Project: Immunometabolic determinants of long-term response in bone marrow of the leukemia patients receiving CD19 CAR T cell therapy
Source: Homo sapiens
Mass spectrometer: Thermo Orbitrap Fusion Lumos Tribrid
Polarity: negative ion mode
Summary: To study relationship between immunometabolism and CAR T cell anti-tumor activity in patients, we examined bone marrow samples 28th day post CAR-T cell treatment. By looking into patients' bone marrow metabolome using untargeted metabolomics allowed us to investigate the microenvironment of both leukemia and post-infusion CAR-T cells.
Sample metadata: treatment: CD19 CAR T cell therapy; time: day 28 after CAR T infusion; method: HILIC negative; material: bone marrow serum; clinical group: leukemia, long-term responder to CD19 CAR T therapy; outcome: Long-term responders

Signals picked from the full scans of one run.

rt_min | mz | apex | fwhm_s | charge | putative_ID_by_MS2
5.88 | 181.0507 | 3.0e6 | 3 | 1 | C9H9O4-
5.88 | 197.8080 | 1.5e6 | 3 | 1 |
5.89 | 134.8947 | 1.6e7 | 4 | - |
5.89 | 279.0986 | 6.0e6 | 2 | 1 | C13H15N2O5-
5.89 | 136.8917 | 5.4e6 | 4 | - |
5.89 | 135.8947 | 1.8e6 | 4 | 1 |
5.90 | 288.6195 | 2.0e7 | 4 | 2 |
5.90 | 578.2468 | 3.0e6 | 3 | 1 |
5.90 | 498.2898 | 1.8e6 | 3 | 1 |
5.90 | 289.6180 | 1.5e6 | 4 | 2 |
5.91 | 328.1622 | 1.7e6 | 2 | 2 |
6.08 | 89.0244 | 5.6e6 | 3 | - | C3H5O3-
6.13 | 103.0401 | 1.9e6 | 8 | - | C4H7O3-
6.14 | 263.1037 | 6.4e6 | 2 | 1 | Phenylacetylglutamine, C13H16N2O4 [M-H]-
6.14 | 158.9391 | 1.6e6 | 15 | 1 |
6.14 | 521.1339 | 1.6e6 | 3 | 1 |
6.21 | 263.1037 | 2.7e6 | 2 | 1 | C13H16N2O4 [M-H]-
6.23 | 521.1340 | 1.5e6 | 2 | 1 |
6.24 | 116.9285 | 4.1e6 | 13 | - |
6.24 | 92.9280 | 1.5e6 | 8 | - |
6.26 | 132.9003 | 1.6e6 | 13 | - |
6.27 | 134.8947 | 3.1e7 | 13 | 1 |
6.27 | 135.8947 | 3.6e6 | 13 | 1 |
6.31 | 464.3020 | 1.9e6 | 5 | 1 |
6.33 | 243.0622 | 8.4e6 | 3 | 1 | Pseudouridine, C9H12N2O6 [M-H]-
6.34 | 197.8080 | 3.4e6 | 16 | 1 |
6.34 | 195.8110 | 2.6e6 | 15 | - |
6.36 | 243.9681 | 3.1e6 | 5 | 1 |
6.36 | 187.0420 | 2.6e6 | 4 | 1 |
6.37 | 89.0243 | 2.8e8 | 4 | 1 | C3H5O3-
6.37 | 90.0275 | 1.1e7 | 4 | - |
6.42 | 89.0244 | 1.4e8 | 4 | - | C3H5O3-
6.42 | 199.8050 | 1.7e6 | 15 | - |
6.42 | 528.2637 | 3.3e7 | 3 | 1 | C26H42NO8S-
6.42 | 263.6281 | 3.2e7 | 3 | 2 |
6.42 | 112.9856 | 5.3e6 | 33 | - |
6.42 | 550.2462 | 1.6e6 | 6 | 1 | C26H41NNaO8S-
6.46 | 116.9285 | 4.0e6 | 10 | - |
6.48 | 218.1033 | 2.3e6 | 3 | 1 | pantothenic acid, C9H17NO5 [M-H]-
6.50 | 89.0244 | 3.3e7 | 5 | 1 | C3H5O3-
6.51 | 130.0509 | 1.6e6 | 3 | 1 | C5H8NO3-
6.52 | 165.0750 | 2.2e7 | 5 | 1 |
6.52 | 164.0717 | 1.6e7 | 5 | - |
6.53 | 203.0825 | 2.5e6 | 4 | 1 | C11H11N2O2-
6.54 | 189.0405 | 3.1e6 | 4 | 1 |
6.55 | 119.0349 | 3.2e6 | 5 | 1 |
6.57 | 158.9391 | 1.7e6 | 26 | - |
6.58 | 89.0244 | 2.6e7 | 3 | - | C3H5O3-
6.59 | 255.0874 | 4.0e6 | 3 | 1 | C12H15O6-
6.61 | 130.0873 | 1.3e7 | 5 | 1 | C6H12NO2-
6.61 | 103.0037 | 3.3e6 | 2 | 1 |
6.62 | 455.1561 | 5.9e7 | 4 | 1 | C21H27O11-
6.62 | 89.0246 | 2.2e7 | 2 | - | C3H5O3-
6.62 | 104.0099 | 1.7e6 | 3 | - |
6.62 | 279.1237 | 1.5e6 | 4 | 1 | C15H19O5-
6.64 | 287.9942 | 4.8e6 | 23 | 1 |
6.64 | 477.1381 | 3.5e6 | 6 | 1 | C21H26NaO11-
6.65 | 215.0327 | 5.5e6 | 7 | 1 |
6.75 | 116.9285 | 3.7e6 | 11 | - |
6.77 | 130.0873 | 4.0e6 | 6 | - | C6H12NO2-
6.79 | 112.9858 | 5.2e6 | 2 | 1 |
6.80 | 350.0388 | 2.7e6 | 3 | 1 | C13H12N5O3S2-
6.80 | 394.0285 | 1.9e6 | 3 | 1 |
6.80 | 239.0244 | 1.8e6 | 3 | 1 | C8H7N4O3S-
6.81 | 89.0244 | 1.5e7 | 9 | - | C3H5O3-
6.81 | 112.9856 | 6.5e6 | 4 | 1 |
6.82 | 455.1561 | 1.4e7 | 3 | 1 | C21H27O11-
6.89 | 156.9908 | 1.1e8 | 5 | 1 |
6.89 | 352.9450 | 1.1e7 | 4 | 1 |
6.89 | 450.9222 | 6.2e6 | 4 | 1 |
6.89 | 254.9679 | 4.8e6 | 4 | 1 |
6.89 | 548.8997 | 1.6e6 | 4 | 1 |
6.97 | 112.9858 | 5.0e6 | 2 | - |
6.99 | 89.0246 | 1.1e7 | 2 | - | C3H5O3-
6.99 | 148.0438 | 1.8e6 | 4 | - |
7.05 | 89.0244 | 1.2e7 | 8 | - | C3H5O3-
7.09 | 116.9285 | 1.6e6 | 13 | - |
7.12 | 181.0717 | 1.1e7 | 9 | 1 | C6H14O6 [M-H]-
7.12 | 217.0482 | 7.6e6 | 7 | 1 |
7.18 | 112.9856 | 6.4e6 | 14 | - |
7.18 | 113.0243 | 2.4e6 | 2 | - |
7.20 | 215.0327 | 1.5e7 | 8 | 1 |
7.20 | 242.0518 | 2.8e6 | 8 | 1 | C6H12NO9-
7.21 | 287.9942 | 3.6e6 | 11 | 1 |
7.22 | 146.0822 | 3.6e6 | 4 | 1 | C6H12NO3-
7.22 | 269.0878 | 2.1e6 | 8 | 1 | C9H17O9-
7.25 | 89.0244 | 2.2e7 | 9 | - | C3H5O3-
7.26 | 179.0561 | 2.4e7 | 14 | 1 |
7.26 | 113.0244 | 8.6e6 | 11 | 1 |
7.26 | 116.0717 | 7.5e6 | 4 | 1 | C5H10NO2-
7.26 | 101.0244 | 6.1e6 | 5 | 1 |
7.26 | 143.0349 | 5.5e6 | 5 | 1 | C6H7O4-
7.26 | 161.0455 | 4.8e6 | 14 | 1 |
7.26 | 119.0349 | 4.6e6 | 10 | 1 |
7.26 | 71.0138 | 3.6e6 | 7 | 1 |
7.26 | 296.1351 | 1.9e6 | 4 | 1 | C11H22NO8-
7.26 | 131.0350 | 1.8e6 | 9 | 1 |
7.27 | 124.1218 | 4.5e7 | 4 | 1 |
7.27 | 304.1853 | 1.2e7 | 4 | 1 |
7.29 | 124.1220 | 2.7e7 | 2 | 1 |
7.29 | 89.0244 | 2.0e7 | 9 | - | C3H5O3-
7.29 | 206.1249 | 1.4e7 | 2 | 1 |
7.29 | 370.1312 | 2.4e6 | 3 | 1 |
7.29 | 288.1280 | 2.3e6 | 3 | 1 |
7.29 | 452.1347 | 1.7e6 | 3 | 1 |
7.32 | 101.0244 | 3.0e6 | 6 | - |
7.32 | 321.0804 | 1.8e6 | 9 | - |
7.33 | 141.0102 | 3.7e6 | 5 | - |
7.33 | 171.0275 | 2.3e6 | 8 | - | C5H8NaO5-
7.34 | 141.0219 | 1.3e7 | 3 | 1 |
7.34 | 239.0773 | 3.7e6 | 14 | - | C8H15O8-
7.34 | 127.0012 | 2.8e6 | 4 | - |
7.34 | 305.0392 | 1.8e6 | 5 | - |
7.34 | 141.0266 | 1.6e6 | 9 | - |
7.36 | 715.0393 | 1.1e7 | 5 | 1 |
7.36 | 182.0320 | 2.9e6 | 2 | - | C5H4N5O3-
7.37 | 141.0168 | 6.8e8 | 8 | 1 |
7.37 | 305.0231 | 2.4e8 | 6 | 1 |
7.37 | 387.0262 | 2.0e8 | 6 | 1 |
7.37 | 223.0200 | 1.0e8 | 6 | 1 |
7.37 | 469.0293 | 9.9e7 | 6 | 1 |
7.37 | 551.0325 | 4.7e7 | 5 | 1 |
7.37 | 633.0362 | 2.1e7 | 5 | 1 |
7.37 | 797.0423 | 3.2e6 | 5 | 1 |
7.37 | 291.0076 | 1.8e6 | 6 | 1 |
7.38 | 124.0074 | 1.9e6 | 3 | - | C2H7NO3S [M-H]-
7.40 | 119.0350 | 3.8e6 | 5 | - |
7.41 | 113.0244 | 4.7e6 | 3 | - |
7.41 | 141.0243 | 4.0e6 | 10 | - |
7.42 | 101.0244 | 2.9e6 | 3 | - | C4H5O3-
7.43 | 89.0244 | 1.0e7 | 23 | - | C3H5O3-
7.43 | 124.1219 | 2.8e6 | 5 | - |
7.46 | 302.6607 | 2.6e6 | 3 | 2 |
7.47 | 128.0353 | 2.4e6 | 4 | 1 | C5H6NO3-
7.49 | 307.0325 | 2.9e6 | 3 | 1 |
7.50 | 121.0443 | 7.7e7 | 2 | 1 |
7.50 | 77.0546 | 7.7e6 | 2 | 1 |
7.50 | 225.0294 | 6.3e6 | 3 | 1 |
7.50 | 265.0780 | 6.0e6 | 2 | - |
7.50 | 203.0475 | 3.3e6 | 3 | 1 |
7.50 | 309.0420 | 2.6e6 | 3 | - |
7.50 | 287.0600 | 1.9e6 | 2 | - |
7.50 | 120.0383 | 1.6e6 | 2 | - |
7.55 | 387.0262 | 8.0e6 | 5 | 1 |
7.55 | 469.0295 | 3.5e6 | 5 | 1 |
7.57 | 124.1219 | 2.1e6 | 5 | - |
7.60 | 121.0444 | 2.2e7 | 2 | 1 |
7.60 | 225.0294 | 3.1e6 | 3 | 1 |
7.60 | 77.0546 | 2.2e6 | 2 | - |
7.60 | 307.0324 | 1.7e6 | 3 | 1 |
7.60 | 117.0193 | 1.6e6 | 3 | 1 | C4H5O4-
7.63 | 221.0307 | 1.9e6 | 8 | 1 |
7.65 | 124.1219 | 1.7e6 | 11 | - |
7.78 | 112.9856 | 4.8e6 | 20 | - |
7.80 | 89.0246 | 4.8e6 | 2 | - | C3H5O3-
7.89 | 112.9857 | 5.9e6 | 2 | - |
7.97 | 89.0244 | 6.0e6 | 14 | - | C3H5O3-
7.97 | 130.0509 | 1.8e6 | 4 | 1 | C5H8NO3-
7.98 | 88.0404 | 1.1e7 | 4 | 1 | C3H6NO2-
7.98 | 287.9942 | 2.0e6 | 6 | 1 |
7.98 | 119.0169 | 1.8e6 | 4 | 1 |
7.99 | 172.9579 | 2.8e6 | 13 | - |
7.99 | 170.0435 | 2.2e6 | 5 | 1 |
8.06 | 112.9858 | 5.7e6 | 2 | - |
8.08 | 112.9856 | 6.5e6 | 11 | - |
8.15 | 112.9856 | 6.7e6 | 11 | - |
8.16 | 89.0244 | 5.5e6 | 10 | - | C3H5O3-
8.17 | 200.0540 | 1.8e6 | 8 | 1 |
8.18 | 118.0509 | 9.3e6 | 4 | 1 |
8.18 | 259.0911 | 3.7e6 | 4 | 1 |
8.23 | 118.0509 | 6.1e6 | 3 | - |
8.31 | 232.9247 | 1.6e6 | 28 | - |
8.31 | 351.1111 | 6.8e6 | 3 | 2 |
8.31 | 172.9579 | 3.3e6 | 12 | - |
8.31 | 74.0247 | 2.1e6 | 3 | 1 |
8.36 | 112.9856 | 6.7e6 | 15 | 1 |
8.38 | 311.6660 | 1.5e7 | 3 | 2 |
8.38 | 89.0244 | 5.7e6 | 12 | - | C3H5O3-
8.38 | 624.3400 | 4.1e6 | 2 | 1 | C32H50NO11-
8.41 | 89.0244 | 5.4e6 | 3 | - | C3H5O3-
8.45 | 227.0650 | 1.9e6 | 3 | 1 |
8.48 | 145.0617 | 1.1e8 | 3 | 1 | C5H9N2O3-
8.48 | 127.0513 | 7.8e6 | 3 | 1 | C5H7N2O2-
8.48 | 128.0353 | 3.0e6 | 3 | 1 | C5H6NO3-
8.48 | 402.1648 | 1.7e6 | 2 | 1 |
8.49 | 313.1130 | 1.3e7 | 5 | 1 | C10H18N4NaO6-
8.49 | 481.1645 | 1.7e6 | 5 | 1 |
8.55 | 104.0353 | 1.3e7 | 4 | 1 | C3H7NO3 [M-H]-
8.55 | 272.0864 | 3.2e6 | 4 | 1 |
8.56 | 89.0244 | 5.4e6 | 16 | - | C3H5O3-
8.56 | 231.0598 | 2.6e6 | 3 | 1 |
8.58 | 319.6634 | 1.6e6 | 2 | 2 |
8.62 | 131.0462 | 1.1e7 | 4 | 1 |
8.62 | 179.0561 | 2.9e6 | 3 | 1 |
8.62 | 285.0816 | 2.2e6 | 3 | 1 |
8.62 | 239.0772 | 2.1e6 | 3 | 1 | C8H15O8-
8.62 | 113.0356 | 1.6e6 | 4 | 1 |
8.66 | 175.0724 | 3.2e6 | 3 | 1 | C6H11N2O4-
8.68 | 174.0884 | 4.5e6 | 3 | 1 | C6H12N3O3-
8.68 | 131.0825 | 4.2e6 | 3 | 1 | C5H11N2O2-
8.74 | 89.0244 | 5.4e6 | 3 | - | C3H5O3-
8.76 | 172.9579 | 2.2e6 | 12 | - |
8.76 | 232.9247 | 1.6e6 | 12 | - |
8.77 | 112.9856 | 6.8e6 | 13 | - |
8.83 | 101.0244 | 3.8e6 | 5 | 1 | C4H5O3-
8.86 | 154.0622 | 3.9e6 | 11 | 1 | histidine, C6H9N3O2 [M-H]-
8.89 | 193.0353 | 7.1e6 | 5 | 1 | C6H9O7-
8.90 | 89.0244 | 5.7e6 | 16 | - | C3H5O3-
8.92 | 112.9858 | 6.4e6 | 2 | - |
8.95 | 146.0458 | 3.3e7 | 3 | 1 | C5H8NO4-
8.95 | 315.0810 | 4.1e6 | 2 | 1 |
8.95 | 195.0449 | 4.0e6 | 3 | 1 |
8.95 | 128.0353 | 3.0e6 | 3 | 1 | C5H6NO3-
8.95 | 102.0560 | 2.8e6 | 3 | 1 | C4H8NO2-
8.95 | 337.0631 | 2.7e6 | 2 | 1 |
8.95 | 191.0198 | 2.5e6 | 3 | 1 | Citric acid, C6H8O7 [M-H]-
8.95 | 359.0450 | 1.8e6 | 2 | 1 |
9.00 | 112.9856 | 6.4e6 | 5 | - |
9.00 | 154.0622 | 4.0e6 | 13 | 1 | histidine, C6H9N3O2 [M-H]-
9.04 | 112.9857 | 6.1e6 | 2 | - |
9.05 | 132.0302 | 9.4e6 | 4 | 1 | C4H7NO4 [M-H]-
9.05 | 195.0449 | 2.9e6 | 5 | 1 |
9.05 | 191.0198 | 1.8e6 | 5 | 1 | Citric acid, C6H8O7 [M-H]-
9.09 | 186.1248 | 1.5e6 | 3 | 1 | C8H16N3O2-
9.11 | 89.0244 | 5.8e6 | 8 | - | C3H5O3-
9.11 | 112.9856 | 4.6e6 | 7 | - |
9.13 | 89.0246 | 5.7e6 | 2 | - | C3H5O3-
9.18 | 274.1044 | 3.5e6 | 2 | 1 | C10H16N3O6-
9.23 | 89.0244 | 5.4e6 | 6 | - | C3H5O3-
9.26 | 173.1043 | 7.4e6 | 3 | 1 | C6H13N4O2-
9.29 | 96.9601 | 2.6e7 | 2 | 1 | HO4S-
9.29 | 145.0982 | 7.3e6 | 3 | 1 |
9.29 | 195.0448 | 6.9e6 | 5 | 1 |
9.29 | 191.0198 | 4.3e6 | 5 | 1 | Citric acid, C6H8O7 [M-H]-
9.29 | 470.6695 | 1.6e6 | 2 | 2 |
9.30 | 96.9601 | 6.2e7 | 3 | 1 | HO4S-
9.30 | 194.9275 | 2.4e7 | 2 | - |
9.30 | 174.9375 | 2.4e6 | 3 | - |
9.30 | 196.9232 | 2.2e6 | 2 | - |
9.32 | 216.9094 | 2.2e6 | 5 | - |
9.34 | 131.0826 | 3.1e6 | 5 | 1 | C5H11N2O2-
9.35 | 89.0244 | 5.4e6 | 14 | - | C3H5O3-
9.35 | 112.9857 | 5.1e6 | 2 | - |
9.35 | 154.0622 | 1.7e6 | 6 | 1 |
9.42 | 296.0380 | 9.7e6 | 3 | 1 | C8H14N3O5S2-
9.43 | 239.0166 | 1.2e7 | 4 | 1 | Cystine, C6H12N2O4S2 [M-H]-
9.43 | 260.9984 | 2.3e6 | 6 | 1 |
9.46 | 112.9856 | 6.2e6 | 12 | - |
9.55 | 89.0244 | 5.3e6 | 12 | - | C3H5O3-
9.59 | 112.9856 | 5.9e6 | 9 | - |
9.75 | 89.0246 | 4.5e6 | 2 | - | C3H5O3-
9.78 | 112.9859 | 3.0e6 | 2 | - |
9.81 | 201.0256 | 1.5e7 | 12 | - |
9.81 | 202.0271 | 4.3e6 | 10 | 1 |
9.81 | 343.0374 | 2.7e6 | 6 | 1 |
9.81 | 203.0231 | 2.0e6 | 12 | 1 |
9.92 | 112.9856 | 4.0e6 | 5 | - |
9.93 | 89.0246 | 4.4e6 | 2 | - | C3H5O3-
9.95 | 89.0244 | 4.9e6 | 9 | - | C3H5O3-
10.17 | 232.9754 | 2.5e6 | 118 | - |
10.23 | 89.0244 | 5.1e6 | 21 | - | C3H5O3-
10.36 | 112.9856 | 4.4e6 | 3 | - |
10.46 | 112.9858 | 4.8e6 | 2 | - |
10.47 | 112.9855 | 5.4e6 | 4 | - |
10.53 | 112.9856 | 5.3e6 | 3 | - |
10.55 | 89.0246 | 4.5e6 | 2 | - | C3H5O3-
10.64 | 89.0245 | 4.4e6 | 2 | - | C3H5O3-
10.65 | 112.9856 | 5.6e6 | 5 | - |
10.66 | 89.0244 | 4.8e6 | 4 | - | C3H5O3-
10.67 | 112.9857 | 4.8e6 | 3 | - |
10.75 | 112.9858 | 5.1e6 | 2 | - |
10.85 | 89.0244 | 4.8e6 | 11 | - | C3H5O3-
10.94 | 89.0244 | 4.6e6 | 5 | - | C3H5O3-
10.96 | 217.0030 | 6.6e6 | 61 | - |
10.97 | 112.9856 | 5.3e6 | 10 | - |
11.02 | 89.0244 | 4.8e6 | 5 | 1 | C3H5O3-
11.06 | 112.9855 | 5.2e6 | 7 | - |
11.16 | 89.0244 | 4.9e6 | 6 | - | C3H5O3-
11.22 | 112.9858 | 5.2e6 | 2 | - |
11.26 | 89.0244 | 4.8e6 | 5 | - | C3H5O3-
11.34 | 112.9855 | 5.7e6 | 11 | - |
11.49 | 89.0244 | 5.0e6 | 10 | - | C3H5O3-
11.58 | 89.0244 | 5.3e6 | 6 | - | C3H5O3-
11.60 | 112.9856 | 6.2e6 | 12 | - |
11.67 | 89.0244 | 5.2e6 | 4 | - | C3H5O3-
11.75 | 89.0244 | 5.1e6 | 8 | - | C3H5O3-
11.76 | 112.9856 | 6.9e6 | 6 | - |
11.85 | 112.9856 | 6.4e6 | 5 | - |
11.86 | 89.0244 | 5.2e6 | 6 | 1 | C3H5O3-
11.94 | 112.9855 | 7.0e6 | 5 | - |
11.95 | 112.9858 | 6.3e6 | 2 | - |
12.00 | 89.0244 | 5.1e6 | 7 | - | C3H5O3-
12.10 | 89.0244 | 4.9e6 | 36 | - | C3H5O3-
12.14 | 112.9858 | 5.9e6 | 2 | - |
12.22 | 112.9857 | 6.4e6 | 2 | - |
12.30 | 112.9857 | 6.1e6 | 2 | - |
12.32 | 112.9856 | 6.7e6 | 11 | - |
12.51 | 112.9856 | 6.9e6 | 4 | - |
12.56 | 112.9858 | 6.3e6 | 2 | - |
12.63 | 89.0244 | 4.0e6 | 28 | - | C3H5O3-
12.80 | 112.9858 | 6.5e6 | 2 | - |
12.90 | 112.9856 | 6.7e6 | 7 | - |
12.93 | 112.9858 | 6.0e6 | 2 | - |
13.09 | 89.0246 | 3.5e6 | 2 | - | C3H5O3-
13.10 | 112.9856 | 7.0e6 | 8 | - |
13.18 | 116.9285 | 1.9e6 | 44 | - |
13.22 | 89.0244 | 3.4e6 | 3 | - | C3H5O3-
13.26 | 112.9856 | 6.7e6 | 7 | - |
13.27 | 116.9285 | 1.9e6 | 8 | - |
13.29 | 89.0244 | 3.5e6 | 7 | - | C3H5O3-
13.41 | 116.9285 | 1.9e6 | 17 | - |
13.52 | 89.0244 | 3.4e6 | 25 | - | C3H5O3-
13.57 | 112.9858 | 6.6e6 | 2 | - |
13.57 | 232.9247 | 2.1e6 | 121 | - |
13.59 | 112.9856 | 7.0e6 | 8 | - |
13.60 | 172.9579 | 1.8e6 | 138 | - |
13.71 | 116.9285 | 1.8e6 | 10 | - |
13.82 | 89.0244 | 3.3e6 | 4 | - | C3H5O3-
13.82 | 116.9285 | 1.7e6 | 5 | - |
13.85 | 89.0244 | 3.1e6 | 4 | - | C3H5O3-
13.87 | 116.9285 | 1.8e6 | 6 | - |
14.07 | 89.0244 | 3.1e6 | 12 | - | C3H5O3-
14.09 | 255.2329 | 3.0e6 | 187 | - |
14.17 | 116.9285 | 1.6e6 | 25 | - |
14.34 | 89.0244 | 3.1e6 | 20 | - | C3H5O3-
14.44 | 89.0246 | 2.8e6 | 2 | - | C3H5O3-
14.54 | 116.9285 | 1.6e6 | 4 | - |
14.57 | 89.0244 | 3.1e6 | 6 | - | C3H5O3-
14.66 | 89.0246 | 2.8e6 | 2 | - | C3H5O3-
14.67 | 116.9285 | 1.7e6 | 5 | - |
14.70 | 112.9858 | 7.6e6 | 2 | - |
14.70 | 89.0246 | 2.7e6 | 2 | - | C3H5O3-
14.80 | 89.0244 | 3.0e6 | 4 | - | C3H5O3-
14.82 | 116.9285 | 1.8e6 | 3 | - |
14.85 | 325.1844 | 1.7e6 | 109 | - | C18H29O3S-
14.88 | 112.9858 | 7.7e6 | 2 | - |
14.92 | 293.1759 | 2.2e6 | 119 | - | C17H25O4-
14.92 | 311.1687 | 2.2e6 | 109 | - | C17H27O3S-
14.93 | 112.9856 | 8.4e6 | 6 | - |
14.93 | 283.2642 | 3.7e6 | 150 | - |
14.96 | 116.9285 | 1.9e6 | 3 | - |
14.97 | 89.0244 | 3.0e6 | 9 | - | C3H5O3-
14.98 | 287.9942 | 5.5e6 | 38 | 1 |
